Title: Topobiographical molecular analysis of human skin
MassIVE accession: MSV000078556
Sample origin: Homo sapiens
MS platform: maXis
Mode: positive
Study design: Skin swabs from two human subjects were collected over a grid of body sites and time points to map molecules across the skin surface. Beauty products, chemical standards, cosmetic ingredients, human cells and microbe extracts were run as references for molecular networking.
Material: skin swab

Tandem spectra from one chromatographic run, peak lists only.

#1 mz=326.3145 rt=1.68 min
95.0824 : 0.094
101.0555 : 0.056
111.1166 : 0.056
113.1279 : 0.061
121.0961 : 0.053
151.1495 : 0.051
163.1276 : 0.051
166.0813 : 0.051
167.1541 : 0.067
179.1101 : 0.053
185.1523 : 0.061
187.1651 : 0.075
210.0411 : 0.061
210.1938 : 0.051
213.1819 : 0.053
227.2085 : 0.053
244.2292 : 0.051
256.0578 : 0.059
265.2525 : 0.080
267.0539 : 0.059
267.2658 : 0.270
268.2688 : 0.045
284.0350 : 0.053
285.2762 : 1.000
285.3500 : 0.051
286.0221 : 0.056
286.2810 : 0.449
303.2892 : 0.123

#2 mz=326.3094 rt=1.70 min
103.0791 : 0.051
109.1026 : 0.043
117.0910 : 0.075
123.1305 : 0.041
139.1187 : 0.049
169.1935 : 0.041
230.2182 : 0.045
248.2475 : 0.041
257.0323 : 0.041
267.2667 : 0.160
285.2771 : 1.000
286.2799 : 0.256
287.2863 : 0.068
303.2893 : 0.205
304.1898 : 0.041
304.2869 : 0.096

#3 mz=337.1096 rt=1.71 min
76.0882 : 0.657
120.0743 : 0.629
139.0319 : 0.600
181.0977 : 0.657
183.0965 : 0.571
201.1021 : 1.000
203.0692 : 0.571
206.2119 : 0.600
221.0916 : 0.543
232.9046 : 0.543
235.0303 : 0.543
277.0948 : 0.543
306.2389 : 0.800
335.1815 : 0.372

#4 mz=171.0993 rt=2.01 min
109.0268 : 0.144
109.0657 : 0.057
111.0075 : 0.042
111.0429 : 0.074
113.0201 : 0.059
126.0278 : 0.054
130.0046 : 0.072
131.9442 : 0.057
132.0028 : 0.079
139.0368 : 0.052
141.0535 : 0.344
142.0559 : 0.069
147.0468 : 0.052
150.0126 : 0.040
151.0762 : 0.077
161.0495 : 0.047
169.0480 : 0.324
171.0979 : 1.000

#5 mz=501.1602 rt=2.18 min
120.0809 : 0.078
137.0577 : 0.192
143.0006 : 0.068
185.0792 : 0.053
194.0045 : 0.068
206.0635 : 0.068
206.1092 : 0.068
224.0547 : 0.089
257.0035 : 0.068
283.1247 : 0.078
285.1148 : 0.068
303.1233 : 0.064
309.2769 : 0.082
311.9890 : 0.085
325.0783 : 0.068
352.9932 : 0.082
370.2091 : 0.082
411.1991 : 0.068
415.2649 : 0.085
448.2124 : 0.078
469.8930 : 0.078
493.9044 : 0.089
495.7176 : 0.071
501.1573 : 1.000

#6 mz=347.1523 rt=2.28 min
110.0360 : 0.167
125.0579 : 0.347
127.0362 : 0.111
139.0385 : 0.161
153.0537 : 0.209
154.0617 : 0.138
155.0574 : 0.066
164.0811 : 0.085
165.0667 : 0.071
174.0586 : 0.063
181.0610 : 0.114
183.0803 : 0.063
185.0796 : 1.000
186.0840 : 0.082
187.0716 : 0.093
190.0779 : 0.085
193.0613 : 0.074
204.0922 : 0.106
211.0747 : 0.267
216.1149 : 0.082
225.0928 : 0.159
253.0823 : 0.257
254.0826 : 0.151
257.0958 : 0.116
269.1179 : 0.074
275.1038 : 0.127
293.1132 : 0.201
311.1269 : 0.124

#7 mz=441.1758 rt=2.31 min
106.0441 : 0.094
108.0786 : 0.098
131.0845 : 0.081
139.0388 : 0.085
185.0060 : 0.089
231.0694 : 0.098
237.1043 : 0.094
243.0589 : 0.081
249.9919 : 0.081
250.0705 : 0.089
251.1249 : 0.081
257.0766 : 0.153
265.1142 : 0.081
281.1103 : 0.089
288.0326 : 0.089
289.0221 : 0.089
290.1792 : 0.102
310.1794 : 0.081
326.1723 : 0.085
338.1831 : 0.098
357.6550 : 0.098
385.0518 : 0.081
387.1066 : 0.089
399.2484 : 0.136
408.1926 : 0.115
423.0961 : 0.081
423.2229 : 0.085
441.1732 : 1.000

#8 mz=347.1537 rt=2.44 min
154.0769 : 0.141
165.0693 : 0.147
179.0866 : 0.098
182.0688 : 0.110
183.0764 : 0.215
189.0695 : 0.141
190.0792 : 0.147
202.0755 : 0.129
203.0816 : 0.206
204.0875 : 0.110
205.0599 : 0.175
207.0781 : 0.123
208.0874 : 0.172
211.0742 : 1.000
212.0785 : 0.209
213.0817 : 0.098
218.0717 : 0.264
225.0893 : 0.212
233.0907 : 0.123
239.0854 : 0.104
248.1157 : 0.120
251.1014 : 0.196
253.0827 : 0.331
257.0938 : 0.264
269.1172 : 0.199
275.1048 : 0.589
293.1129 : 0.264
311.1263 : 0.386

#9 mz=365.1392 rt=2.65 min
149.0206 : 0.048
150.0670 : 0.053
161.1301 : 0.048
199.1473 : 0.048
210.1619 : 0.060
217.0219 : 0.051
217.0981 : 0.056
234.1218 : 0.099
243.1024 : 0.051
345.1896 : 0.046
347.3196 : 0.056
363.1606 : 0.039
365.1358 : 1.000

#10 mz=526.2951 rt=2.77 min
110.0700 : 0.180
114.0497 : 0.164
122.0233 : 0.164
124.0367 : 0.180
181.0473 : 0.443
199.0558 : 0.131
209.0251 : 0.180
245.0626 : 0.156
265.0659 : 0.197
267.1140 : 0.172
267.1564 : 0.148
268.0750 : 0.164
281.1339 : 0.205
283.1459 : 0.139
309.1685 : 0.189
343.0943 : 0.385
365.1361 : 0.164
408.7114 : 0.189
425.7343 : 0.172
497.3391 : 0.189
506.2654 : 0.123
507.3003 : 0.123
508.2210 : 0.172
523.2539 : 0.131
526.2930 : 1.000

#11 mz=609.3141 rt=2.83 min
97.0294 : 0.056
114.1026 : 0.056
129.0686 : 0.065
195.0775 : 0.051
209.0766 : 0.051
232.1405 : 0.074
233.1199 : 0.051
265.1357 : 0.067
267.1138 : 0.054
273.1637 : 0.054
293.1377 : 0.080
294.1331 : 0.056
307.1485 : 0.078
309.1228 : 0.051
338.1091 : 0.054
365.1324 : 0.103
366.1360 : 0.078
368.1727 : 0.071
412.1951 : 0.056
431.1702 : 0.054
495.5578 : 0.062
514.5283 : 0.054
548.9449 : 0.049
550.0774 : 0.062
591.1178 : 0.054
597.5789 : 0.051
607.2416 : 0.065
609.3094 : 1.000

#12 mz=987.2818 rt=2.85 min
136.0775 : 0.050
162.0297 : 0.047
163.0334 : 0.047
181.0445 : 0.123
182.0809 : 0.047
193.1247 : 0.057
202.0984 : 0.061
279.0972 : 0.052
301.9673 : 0.057
343.0972 : 0.104
344.0923 : 0.047
359.9824 : 0.064
365.0678 : 0.047
393.1856 : 0.050
489.1337 : 0.047
489.1743 : 0.052
502.1645 : 0.047
503.1447 : 0.064
505.1295 : 1.000
505.1951 : 0.047
506.1382 : 0.192
531.6339 : 0.050
579.2289 : 0.047
585.0717 : 0.050
627.1751 : 0.052
682.1794 : 0.052
827.7235 : 0.052
850.7674 : 0.052

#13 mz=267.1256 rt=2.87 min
100.0467 : 0.055
109.1042 : 0.055
115.0533 : 0.053
125.0573 : 0.060
127.0529 : 0.083
128.0636 : 0.089
129.0697 : 0.078
132.0560 : 0.060
141.0684 : 0.154
142.0772 : 0.053
152.0306 : 0.055
159.0824 : 0.076
163.0868 : 0.060
171.0397 : 0.069
173.0895 : 0.055
187.0714 : 0.110
188.0527 : 0.057
204.8238 : 0.060
209.1142 : 0.057
219.0977 : 0.073
221.1131 : 0.092
223.0915 : 0.055
231.1036 : 0.106
249.1105 : 1.000
250.1134 : 0.209
251.1166 : 0.076
265.0172 : 0.055
265.1368 : 0.271

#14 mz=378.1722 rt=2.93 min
92.0576 : 0.087
100.9685 : 0.080
114.9816 : 0.084
120.0831 : 0.129
129.0007 : 0.129
132.9552 : 0.118
147.0128 : 0.132
171.0069 : 0.105
173.0261 : 0.136
191.0351 : 0.125
193.0947 : 0.091
207.0637 : 0.091
217.0516 : 0.537
218.0572 : 0.192
219.0949 : 0.094
235.0612 : 0.627
236.0683 : 0.164
252.0840 : 0.091
253.0603 : 0.105
290.1187 : 0.112
292.1133 : 0.087
305.1386 : 0.171
332.1465 : 0.094
334.1437 : 0.380
335.1443 : 0.185
336.1556 : 0.118
376.1709 : 0.244
378.1682 : 1.000

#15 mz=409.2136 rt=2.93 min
108.9963 : 0.065
113.0256 : 0.125
114.0306 : 0.062
117.0266 : 0.071
127.0037 : 0.062
129.0215 : 0.187
131.0374 : 0.077
135.0915 : 0.074
149.0478 : 0.065
157.0546 : 0.083
175.0622 : 0.092
181.1208 : 0.062
185.1151 : 0.157
186.1194 : 0.065
194.0933 : 0.065
201.0794 : 0.065
209.1115 : 0.062
211.0884 : 0.074
243.0717 : 0.065
246.0846 : 0.086
247.0851 : 1.000
248.0900 : 0.107
249.1068 : 0.163
265.0958 : 0.285
285.1721 : 0.074
323.1457 : 0.065
363.1960 : 0.095
406.9931 : 0.083

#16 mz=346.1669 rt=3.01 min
153.0669 : 0.040
165.0690 : 0.045
185.1136 : 1.000
186.1160 : 0.104
191.0818 : 0.045
195.0754 : 0.051
210.0652 : 0.052
211.0705 : 0.084
219.0737 : 0.065
231.0798 : 0.048
237.0911 : 0.105
241.0875 : 0.051
275.1038 : 0.073
293.1127 : 0.112
311.1257 : 0.365
312.1307 : 0.064
339.1010 : 0.046

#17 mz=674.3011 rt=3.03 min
199.0721 : 0.097
209.0934 : 0.059
210.0696 : 0.064
211.0734 : 0.342
217.0981 : 0.055
237.0887 : 0.364
241.0820 : 0.136
249.0896 : 0.114
250.0961 : 0.057
251.1046 : 0.057
275.1015 : 0.108
291.1012 : 0.074
309.1115 : 0.090
311.1260 : 0.214
312.1323 : 0.067
327.1221 : 0.101
329.1361 : 0.574
330.1382 : 0.200
346.1656 : 0.123
347.1024 : 0.101
347.1693 : 0.061
349.1033 : 1.000
350.1061 : 0.144
351.1195 : 0.521
352.1234 : 0.132
509.1541 : 0.087
510.1555 : 0.106
510.6694 : 0.072

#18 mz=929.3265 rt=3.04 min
167.0729 : 0.054
190.0603 : 0.077
205.0844 : 0.104
217.0842 : 0.057
265.1036 : 0.158
349.1652 : 0.045
351.1775 : 0.056
353.1487 : 0.045
353.1913 : 0.045
402.1598 : 0.045
419.1696 : 0.094
440.1383 : 0.101
441.1507 : 0.114
599.2556 : 0.044
600.1900 : 0.045
601.1887 : 0.054
603.2032 : 1.000
604.2086 : 0.352
605.2030 : 0.139

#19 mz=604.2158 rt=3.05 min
109.0668 : 0.119
119.0482 : 0.095
145.0620 : 0.114
160.0567 : 0.110
167.0648 : 0.095
187.0643 : 0.148
197.0791 : 0.110
221.1388 : 0.114
230.0430 : 0.095
231.0815 : 0.110
263.1078 : 0.162
265.1075 : 0.133
265.1198 : 0.129
266.1219 : 0.110
279.1257 : 0.119
311.1151 : 0.095
327.2468 : 0.110
331.1152 : 0.129
362.1132 : 0.105
392.2190 : 0.100
441.1789 : 0.105
485.1898 : 0.114
509.6559 : 0.119
526.0288 : 0.110
533.7771 : 0.138
542.9941 : 0.114
600.7012 : 0.100
604.2078 : 1.000

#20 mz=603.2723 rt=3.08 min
164.9711 : 0.041
176.1106 : 0.049
209.0471 : 0.140
210.0505 : 0.054
227.0580 : 0.426
228.0578 : 0.067
245.0676 : 0.450
246.0696 : 0.070
258.0243 : 0.041
263.0801 : 0.279
265.1402 : 0.045
333.1501 : 0.045
415.1618 : 1.000
416.1658 : 0.180
417.1634 : 0.053
433.1636 : 0.054

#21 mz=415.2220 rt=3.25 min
102.0693 : 0.046
107.0498 : 0.041
133.0862 : 0.089
144.0747 : 0.085
168.1065 : 0.068
177.1072 : 0.075
181.0506 : 0.083
187.0699 : 0.041
199.1225 : 0.081
205.1309 : 0.083
221.1360 : 0.043
223.1480 : 0.060
232.1315 : 0.043
233.0785 : 1.000
234.0798 : 0.130
263.1499 : 0.043
264.1281 : 0.046
265.0174 : 0.043
265.1630 : 0.048
285.1015 : 0.043
306.8204 : 0.052
309.1946 : 0.050
337.1760 : 0.046
339.1722 : 0.046
340.2129 : 0.056
365.2415 : 0.043
377.2312 : 0.054
387.1384 : 0.050

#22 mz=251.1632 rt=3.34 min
103.0235 : 0.457
107.0805 : 0.435
109.0667 : 0.630
128.0609 : 0.500
147.0827 : 0.435
155.0829 : 0.413
157.0874 : 0.457
173.0213 : 0.609
182.0244 : 0.435
184.0903 : 0.522
189.0599 : 0.543
193.0792 : 0.391
197.1321 : 0.457
200.0797 : 0.522
207.1320 : 0.413
208.0687 : 0.413
218.0979 : 0.674
232.0705 : 0.435
234.0709 : 0.500
235.0697 : 0.413
239.8551 : 0.565
241.9689 : 0.500
249.1501 : 1.000

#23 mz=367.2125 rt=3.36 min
139.0763 : 0.092
143.0836 : 0.080
144.9566 : 0.107
157.1074 : 0.084
167.0662 : 0.080
173.9982 : 0.076
185.1142 : 0.145
235.1399 : 0.073
251.1253 : 0.412
252.1309 : 0.092
273.1404 : 0.057
279.1470 : 0.076
283.1774 : 0.088
285.2891 : 0.080
291.1548 : 0.069
292.1298 : 0.092
293.1373 : 0.061
294.1362 : 0.095
309.1638 : 0.160
324.0965 : 0.088
349.1113 : 0.092
349.1942 : 0.084
351.2208 : 0.076
356.0887 : 0.076
365.1330 : 1.000
365.1947 : 0.240
367.2078 : 0.817

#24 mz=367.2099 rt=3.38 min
105.0336 : 0.092
153.0249 : 0.073
161.0745 : 0.080
162.0676 : 0.088
167.0667 : 0.096
171.9925 : 0.080
175.1488 : 0.080
179.0061 : 0.088
180.1063 : 0.073
191.0993 : 0.080
205.0741 : 0.073
231.1510 : 0.084
251.1261 : 0.226
253.3130 : 0.077
259.1720 : 0.100
267.2680 : 0.084
282.0544 : 0.084
291.1534 : 0.119
293.1331 : 0.146
296.9100 : 0.077
309.1660 : 0.138
315.1961 : 0.088
331.1896 : 0.161
349.2018 : 0.126
351.2208 : 0.084
365.1329 : 1.000
365.1919 : 0.391
367.2076 : 1.000

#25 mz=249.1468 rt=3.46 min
109.0626 : 0.080
159.1124 : 0.064
161.0443 : 0.067
186.0758 : 0.067
187.1100 : 0.048
189.9945 : 0.099
191.1104 : 0.073
214.0722 : 0.061
225.1392 : 0.070
229.0878 : 0.150
231.0782 : 0.067
247.1310 : 0.054
249.1432 : 1.000

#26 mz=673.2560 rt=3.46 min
109.0668 : 0.062
111.0797 : 0.069
117.0694 : 0.079
131.0845 : 0.092
133.0907 : 0.077
147.0804 : 0.067
151.0347 : 0.069
167.0677 : 0.065
167.1076 : 0.065
181.0477 : 1.000
182.0551 : 0.208
189.1229 : 0.062
199.0590 : 0.169
207.1207 : 0.072
241.0701 : 0.084
245.1402 : 0.065
294.1860 : 0.062
313.0875 : 0.127
313.1473 : 0.079
325.0956 : 0.074
327.1030 : 0.062
332.1493 : 0.079
343.1024 : 0.290
344.1041 : 0.129
367.1424 : 0.062
400.9745 : 0.074
457.9625 : 0.062
599.2278 : 0.065

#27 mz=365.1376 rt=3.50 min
115.0880 : 0.071
128.9805 : 0.079
137.0603 : 0.068
149.1321 : 0.075
153.0889 : 0.093
166.0900 : 0.079
195.1386 : 0.071
201.1272 : 0.075
209.0708 : 0.068
221.1268 : 0.075
223.1210 : 0.071
230.0851 : 0.068
232.0798 : 0.068
247.0838 : 0.068
249.1187 : 0.068
249.1518 : 0.118
261.0445 : 0.075
287.1677 : 0.046
319.2079 : 0.071
327.1568 : 0.079
342.0190 : 0.075
350.2192 : 0.082
350.2750 : 0.079
363.1721 : 0.121
363.2141 : 0.125
365.1343 : 1.000

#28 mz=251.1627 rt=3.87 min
105.0288 : 0.052
109.0606 : 0.070
123.0423 : 0.136
133.1045 : 0.092
137.0930 : 0.078
159.1075 : 0.100
177.1623 : 0.074
195.0990 : 0.148
233.1562 : 0.059
234.1514 : 0.052
235.0608 : 0.070
249.1133 : 0.055
251.1595 : 1.000

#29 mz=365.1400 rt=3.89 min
121.1047 : 0.667
170.1203 : 0.606
180.0850 : 0.606
186.1299 : 0.758
218.1127 : 0.667
224.0991 : 0.727
241.1100 : 0.606
244.1071 : 0.485
275.1157 : 0.667
286.2806 : 0.576
305.1332 : 0.576
310.1162 : 0.576
345.6688 : 0.667
347.1795 : 0.697
363.1698 : 0.697
363.2141 : 1.000

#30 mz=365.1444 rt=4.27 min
91.0493 : 0.656
105.0637 : 0.688
147.1166 : 0.625
153.0545 : 0.625
153.0889 : 0.656
165.0732 : 0.656
167.0728 : 0.625
179.0115 : 0.656
195.1665 : 0.656
197.1211 : 0.594
207.1363 : 0.719
215.0932 : 1.000
243.0950 : 0.625
254.0287 : 0.750
274.1933 : 0.719
286.0924 : 0.594
291.1623 : 0.688
307.1476 : 0.594
331.2223 : 0.625
345.1443 : 0.719
347.2010 : 0.719
363.1811 : 0.750

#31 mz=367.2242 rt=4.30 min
113.0179 : 0.100
121.1026 : 0.079
163.1071 : 0.083
188.1045 : 0.079
220.1289 : 0.104
234.0651 : 0.087
244.0986 : 0.091
289.2082 : 0.083
290.0710 : 0.095
297.2529 : 0.083
365.1333 : 1.000
365.2048 : 0.091
365.3249 : 0.095
367.2206 : 0.266

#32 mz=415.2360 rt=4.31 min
125.0617 : 0.060
125.0967 : 0.111
127.0214 : 0.069
127.0707 : 0.063
143.1062 : 0.063
171.0996 : 0.204
172.1019 : 0.084
180.1757 : 0.069
195.1081 : 0.060
214.1174 : 0.066
215.0668 : 0.063
227.1269 : 0.273
228.1291 : 0.063
246.1511 : 0.069
267.1867 : 0.069
279.2236 : 0.060
282.1413 : 0.072
343.2556 : 0.075
345.2550 : 0.069
360.2503 : 0.063
361.2348 : 0.063
375.0868 : 0.066
380.2425 : 0.066
381.2134 : 0.075
389.1512 : 0.069
397.2188 : 0.087
400.2541 : 0.063
415.2314 : 1.000

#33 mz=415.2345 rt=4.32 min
121.0630 : 0.052
125.0953 : 0.084
148.0511 : 0.049
164.0554 : 0.052
167.0689 : 0.072
171.1000 : 0.233
176.1024 : 0.049
189.1106 : 0.228
211.8424 : 0.049
225.1627 : 0.059
227.1255 : 0.324
228.1363 : 0.057
240.1661 : 0.057
251.0868 : 0.049
262.0764 : 0.049
266.1216 : 0.049
271.1136 : 0.049
278.1843 : 0.064
281.1800 : 0.049
286.1660 : 0.059
292.1160 : 0.052
318.1501 : 0.049
340.1168 : 0.049
361.1940 : 0.059
362.2679 : 0.054
397.2207 : 0.124
413.2484 : 0.141
415.2312 : 1.000

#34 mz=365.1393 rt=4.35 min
123.0454 : 0.170
125.0527 : 0.205
132.9896 : 0.187
155.1026 : 0.214
175.1276 : 0.232
183.0723 : 0.161
209.1138 : 0.187
219.0890 : 0.170
237.1007 : 0.464
237.1439 : 0.170
263.1623 : 0.196
274.2325 : 0.170
292.1670 : 0.214
295.2325 : 0.187
307.0880 : 0.170
327.1810 : 0.143
331.2400 : 0.205
343.1816 : 0.170
345.1941 : 0.330
346.1862 : 0.205
347.1376 : 0.187
349.1965 : 0.187
363.2010 : 1.000

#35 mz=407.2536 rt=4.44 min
101.0611 : 0.043
121.0393 : 0.113
123.1144 : 0.039
137.0948 : 0.039
139.0511 : 0.048
208.1492 : 0.043
219.9901 : 0.048
223.1152 : 0.041
229.1393 : 0.041
240.1633 : 0.043
251.2131 : 0.050
317.2149 : 0.048
362.1964 : 0.043
363.2034 : 0.039
365.0702 : 0.041
371.2487 : 0.084
372.2400 : 0.028
373.2478 : 0.041
374.2287 : 0.045
387.2461 : 0.061
389.2358 : 0.043
405.1056 : 0.041
405.1738 : 0.043
405.2219 : 0.106
407.2534 : 1.000

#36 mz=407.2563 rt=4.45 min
93.0406 : 0.040
107.0106 : 0.049
111.0420 : 0.098
121.0390 : 0.064
135.0787 : 0.034
136.0428 : 0.038
139.0499 : 0.121
141.1261 : 0.038
153.0865 : 0.036
202.0589 : 0.047
206.0919 : 0.047
209.1601 : 0.038
225.1810 : 0.038
233.1352 : 0.051
240.0956 : 0.036
271.0583 : 0.036
282.1281 : 0.036
318.1434 : 0.043
323.2285 : 0.036
351.2206 : 0.034
353.2471 : 0.036
363.1918 : 0.049
365.1425 : 0.038
371.1774 : 0.045
373.1949 : 0.042
385.1339 : 0.036
393.2643 : 0.036
407.2509 : 1.000

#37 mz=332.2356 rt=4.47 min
105.0322 : 0.100
141.0032 : 0.074
143.0574 : 0.064
149.0586 : 0.475
150.0600 : 0.057
153.0888 : 0.067
193.1992 : 0.074
209.1139 : 0.070
239.9691 : 0.084
248.0059 : 0.067
250.9546 : 0.064
271.2177 : 0.043
273.1373 : 0.074
276.2248 : 0.064
277.1441 : 0.070
277.1765 : 0.050
288.2422 : 1.000
289.2472 : 0.247
290.0876 : 0.090
290.2467 : 0.050
295.2267 : 0.080
313.1767 : 0.087
332.2340 : 0.181

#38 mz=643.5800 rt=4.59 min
95.0476 : 0.050
104.0695 : 0.050
107.0538 : 0.050
109.0975 : 0.050
110.1029 : 0.050
117.0672 : 0.052
125.0594 : 0.052
155.0999 : 0.093
159.0747 : 0.050
177.1145 : 0.052
179.1098 : 0.059
183.1746 : 0.081
223.0765 : 0.062
229.8108 : 0.059
240.2308 : 1.000
241.2324 : 0.337
242.2343 : 0.107
251.1406 : 0.052
295.1620 : 0.055
301.2864 : 0.116
302.2817 : 0.076
309.1786 : 0.052
343.2927 : 0.819
344.2990 : 0.197
365.2771 : 0.112
441.2630 : 0.062
540.3101 : 0.055
643.5703 : 0.124

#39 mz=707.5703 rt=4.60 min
102.0653 : 0.063
133.0829 : 0.249
162.0753 : 0.068
190.1192 : 0.065
199.1231 : 0.065
221.1448 : 0.080
240.2297 : 0.156
262.2106 : 0.216
307.2648 : 0.101
308.2713 : 0.111
309.1907 : 0.068
317.1513 : 0.065
317.7039 : 0.060
325.9283 : 0.065
343.2991 : 0.116
344.2116 : 0.065
354.9869 : 0.063
365.1274 : 0.148
365.2744 : 1.000
366.2781 : 0.176
388.2342 : 0.065
399.2506 : 0.093
534.4113 : 0.060
543.9259 : 0.068
567.2814 : 0.060
600.1286 : 0.073
628.9244 : 0.063
707.5649 : 0.415

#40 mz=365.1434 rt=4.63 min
149.1347 : 0.633
161.1554 : 0.633
169.1546 : 0.667
192.1040 : 0.733
197.0124 : 0.700
199.0436 : 0.700
209.1142 : 0.633
221.1892 : 0.800
307.2748 : 0.567
349.2110 : 1.000
350.2159 : 0.733
363.2027 : 0.633
363.2569 : 0.633

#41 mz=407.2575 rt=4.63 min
93.0656 : 0.085
113.1131 : 0.081
121.0413 : 0.066
139.0434 : 0.116
141.0931 : 0.085
191.1077 : 0.081
198.0770 : 0.081
221.1537 : 0.077
232.0559 : 0.081
244.2328 : 0.062
245.2275 : 0.077
264.1280 : 0.112
285.0846 : 0.073
294.0498 : 0.077
316.0583 : 0.077
345.1851 : 0.077
355.1818 : 0.100
364.1859 : 0.062
369.2343 : 0.081
387.2751 : 0.081
389.2394 : 0.066
400.0636 : 0.100
401.0424 : 0.077
404.1367 : 0.054
405.2228 : 0.070
405.2559 : 0.077
407.2515 : 1.000

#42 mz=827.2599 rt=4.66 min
107.0476 : 0.068
115.0582 : 0.079
129.1048 : 0.071
177.1145 : 0.060
193.1248 : 0.055
205.1198 : 0.058
211.1141 : 0.055
215.1369 : 0.060
229.0700 : 0.063
286.9539 : 0.055
288.2790 : 0.055
304.1603 : 0.063
321.1754 : 0.060
357.1927 : 0.055
366.2411 : 0.071
395.0743 : 0.314
395.2344 : 0.055
396.0720 : 0.102
425.1190 : 1.000
425.2910 : 0.065
426.1238 : 0.319
427.1212 : 0.089
432.9638 : 0.068
564.8356 : 0.063
604.7056 : 0.060
626.3441 : 0.076
626.9313 : 0.060
813.6499 : 0.058

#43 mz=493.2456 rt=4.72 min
105.0725 : 0.105
132.9944 : 0.101
133.0862 : 0.081
141.0647 : 0.093
161.0973 : 0.093
161.9767 : 0.089
167.0640 : 0.081
169.0979 : 0.101
169.1184 : 0.093
172.0865 : 0.101
199.0604 : 0.085
200.0771 : 0.093
206.1576 : 0.085
241.9693 : 0.081
247.1303 : 0.081
275.1292 : 0.081
285.1651 : 0.089
287.1393 : 0.089
291.9839 : 0.089
297.1432 : 0.085
305.2065 : 0.085
314.1489 : 0.101
383.1895 : 0.089
439.1917 : 0.093
455.2514 : 0.089
491.2715 : 0.117
491.3021 : 0.105
493.2403 : 1.000

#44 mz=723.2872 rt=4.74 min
93.0655 : 0.083
111.0691 : 0.069
133.0608 : 0.072
143.0718 : 0.087
155.0681 : 0.076
159.0772 : 0.087
159.1048 : 0.072
185.1196 : 0.083
246.1404 : 0.087
249.1313 : 0.083
302.1539 : 0.083
313.2613 : 0.072
334.2965 : 0.130
335.2239 : 0.090
361.1902 : 0.072
374.1902 : 0.087
406.2387 : 0.094
409.1594 : 1.000
410.1608 : 0.220
427.1832 : 0.072
437.5346 : 0.072
481.9980 : 0.079
506.3084 : 0.079
560.3650 : 0.094
567.2289 : 0.079
676.6397 : 0.072
689.7508 : 0.087
707.3327 : 0.076

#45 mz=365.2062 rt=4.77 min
93.0387 : 0.148
125.1329 : 0.148
135.0844 : 0.170
162.1310 : 0.163
197.1155 : 0.185
205.8807 : 0.148
230.0973 : 0.193
241.1225 : 0.193
243.1044 : 0.289
305.1265 : 0.185
309.1473 : 0.156
319.1016 : 0.141
322.2381 : 0.178
327.2385 : 0.119
337.1902 : 0.170
343.1342 : 0.156
347.1952 : 1.000
352.0747 : 0.141
365.2029 : 0.622

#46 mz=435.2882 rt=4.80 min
133.9753 : 0.056
137.0627 : 0.056
139.0462 : 0.122
165.0911 : 0.053
166.0633 : 0.074
220.0994 : 0.059
227.1244 : 0.059
245.1393 : 0.079
274.0782 : 0.066
286.7890 : 0.074
300.0221 : 0.071
303.0879 : 0.061
307.1860 : 0.059
327.0514 : 0.071
332.0877 : 0.059
341.2917 : 0.059
345.6728 : 0.064
363.1962 : 0.059
369.0754 : 0.069
373.0529 : 0.071
377.0727 : 0.059
387.0663 : 0.059
388.0736 : 0.084
417.2775 : 0.102
418.1242 : 0.102
433.1483 : 1.000
433.2536 : 0.224
435.2841 : 1.000

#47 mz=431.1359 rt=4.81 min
183.0261 : 0.342
211.0283 : 0.252
215.0674 : 0.277
243.0666 : 0.239
274.0498 : 0.335
285.0704 : 0.252
289.0701 : 0.465
299.0502 : 0.252
311.0562 : 0.297
313.0732 : 0.239
317.0651 : 0.735
323.0178 : 0.226
326.0827 : 0.232
327.0497 : 0.361
329.0668 : 0.226
339.0483 : 0.245
341.0652 : 0.239
342.0353 : 0.252
345.0589 : 1.000
346.0609 : 0.239
353.0790 : 0.245
357.0660 : 0.310
360.0811 : 0.452
373.0556 : 0.413
403.0992 : 0.342
404.1048 : 0.284
418.1195 : 0.335
431.1325 : 0.439

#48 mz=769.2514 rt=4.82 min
123.0775 : 0.073
125.0995 : 0.082
150.0538 : 0.064
157.1000 : 0.070
193.0640 : 0.064
236.0891 : 0.067
265.1725 : 0.073
266.1674 : 0.070
289.1540 : 0.067
317.2110 : 0.085
335.2176 : 1.000
336.2208 : 0.204
337.1037 : 0.869
337.1971 : 0.110
337.2278 : 0.128
338.1048 : 0.146
339.1051 : 0.061
343.1821 : 0.061
425.0854 : 0.177
432.2485 : 0.073
455.1292 : 0.393
456.1311 : 0.122
457.1465 : 0.082
481.2303 : 0.061
482.7886 : 0.073
544.6679 : 0.061
649.8979 : 0.064
657.3087 : 0.073

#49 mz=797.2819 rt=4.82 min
95.0845 : 0.075
109.0647 : 0.090
155.0905 : 0.075
181.1004 : 0.075
193.1027 : 0.078
195.1331 : 0.082
205.0515 : 0.075
209.1291 : 0.082
211.0997 : 0.093
220.1229 : 0.075
243.0931 : 0.078
308.1205 : 0.082
365.1346 : 1.000
366.1369 : 0.485
367.2035 : 0.082
368.1118 : 0.108
369.1695 : 0.078
377.8876 : 0.101
397.1142 : 0.104
425.0845 : 0.119
426.0851 : 0.134
427.1340 : 0.090
447.2656 : 0.082
455.1280 : 0.384
456.1269 : 0.194
457.1313 : 0.082
620.1400 : 0.090
700.4020 : 0.090

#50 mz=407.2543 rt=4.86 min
76.0205 : 0.076
101.0594 : 0.076
121.0387 : 0.317
122.0430 : 0.080
139.0506 : 0.084
141.0647 : 0.073
163.0741 : 0.084
217.1068 : 0.115
248.1313 : 0.080
255.0437 : 0.076
265.1433 : 0.088
271.0648 : 0.095
284.0078 : 0.073
299.1444 : 0.073
303.1985 : 0.088
305.1732 : 0.050
305.2063 : 0.099
308.0995 : 0.073
349.9068 : 0.084
359.2473 : 0.088
364.2083 : 0.073
369.1633 : 0.065
388.2732 : 0.076
389.2440 : 0.469
405.2322 : 0.088
407.2517 : 1.000

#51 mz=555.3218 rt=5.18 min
112.0840 : 0.143
119.0824 : 0.084
121.0370 : 0.080
135.0824 : 0.080
139.0536 : 0.101
141.1120 : 1.000
142.1128 : 0.084
178.1189 : 0.118
213.1151 : 0.088
228.1269 : 0.105
245.1320 : 0.105
283.1644 : 0.092
295.2272 : 0.097
308.0963 : 0.092
351.1952 : 0.088
367.1455 : 0.210
367.2809 : 0.092
376.0633 : 0.118
399.2435 : 0.097
434.1813 : 0.092
435.8815 : 0.092
456.2356 : 0.441
466.9499 : 0.260
483.3439 : 0.092
485.3304 : 0.084
510.1142 : 0.084
537.3572 : 0.088
553.3376 : 0.101
